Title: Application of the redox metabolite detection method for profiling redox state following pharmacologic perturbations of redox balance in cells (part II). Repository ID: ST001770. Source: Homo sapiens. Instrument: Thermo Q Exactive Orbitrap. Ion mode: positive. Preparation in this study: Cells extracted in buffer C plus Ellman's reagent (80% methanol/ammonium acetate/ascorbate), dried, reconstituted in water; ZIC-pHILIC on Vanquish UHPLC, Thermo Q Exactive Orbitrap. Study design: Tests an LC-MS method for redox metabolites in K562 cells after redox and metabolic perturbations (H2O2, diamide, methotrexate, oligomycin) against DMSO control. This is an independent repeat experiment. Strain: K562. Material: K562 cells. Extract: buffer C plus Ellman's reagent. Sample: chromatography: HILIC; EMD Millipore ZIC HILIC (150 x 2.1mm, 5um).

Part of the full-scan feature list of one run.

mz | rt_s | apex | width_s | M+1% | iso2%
79.021 | 441 | 9.3e5 | 93 | - | -
455.170 | 441 | 3.9e5 | 15 | - | -
126.102 | 441 | 3.7e5 | 13 | - | -
597.110 | 441 | 3.1e5 | 19 | - | -
381.179 | 441 | 2.8e5 | 13 | - | -
175.119 | 441 | 2.6e5 | 82 | - | -
187.126 | 441 | 2.1e5 | 76 | - | -
414.005 | 441 | 2.0e5 | 54 | - | -
378.138 | 441 | 1.9e5 | 9 | - | -
250.999 | 441 | 1.8e5 | 162 | - | -
352.972 | 441 | 1.8e5 | 22 | - | -
300.201 | 441 | 1.7e5 | 9 | - | -
203.223 | 441 | 1.6e5 | 50 | - | -
252.048 | 441 | 1.6e5 | 19 | - | -
123.055 | 441 | 1.4e5 | 76 | - | -
188.101 | 443 | 9.7e5 | 15 | - | -
285.057 | 443 | 6.8e5 | 17 | - | -
263.075 | 443 | 5.9e5 | 24 | - | -
171.090 | 443 | 4.9e5 | 15 | - | -
220.037 | 443 | 4.3e5 | 15 | - | -
118.065 | 443 | 3.2e5 | 13 | - | -
170.085 | 443 | 2.6e5 | 13 | - | -
248.076 | 443 | 2.5e5 | 19 | - | -
166.086 | 443 | 1.9e5 | 30 | - | -
215.063 | 443 | 1.8e5 | 11 | - | -
182.147 | 443 | 1.5e5 | 9 | - | -
214.099 | 443 | 1.5e5 | 9 | - | -
344.133 | 443 | 1.5e5 | 13 | - | -
270.058 | 443 | 1.5e5 | 13 | - | -
409.182 | 443 | 1.4e5 | 63 | - | -
151.096 | 443 | 1.3e5 | 69 | - | -
255.008 | 443 | 1.2e5 | 48 | - | -
496.145 | 443 | 1.2e5 | 15 | - | -
95.049 | 443 | 1.2e5 | 9 | - | -
86.096 | 443 | 1.1e5 | 61 | - | -
440.205 | 443 | 1.1e5 | 48 | - | -
174.019 | 443 | 1.1e5 | 15 | - | -
252.997 | 443 | 1.1e5 | 13 | - | -
488.356 | 443 | 1.0e5 | 11 | - | -
205.097 | 443 | 9.9e4 | 9 | - | -
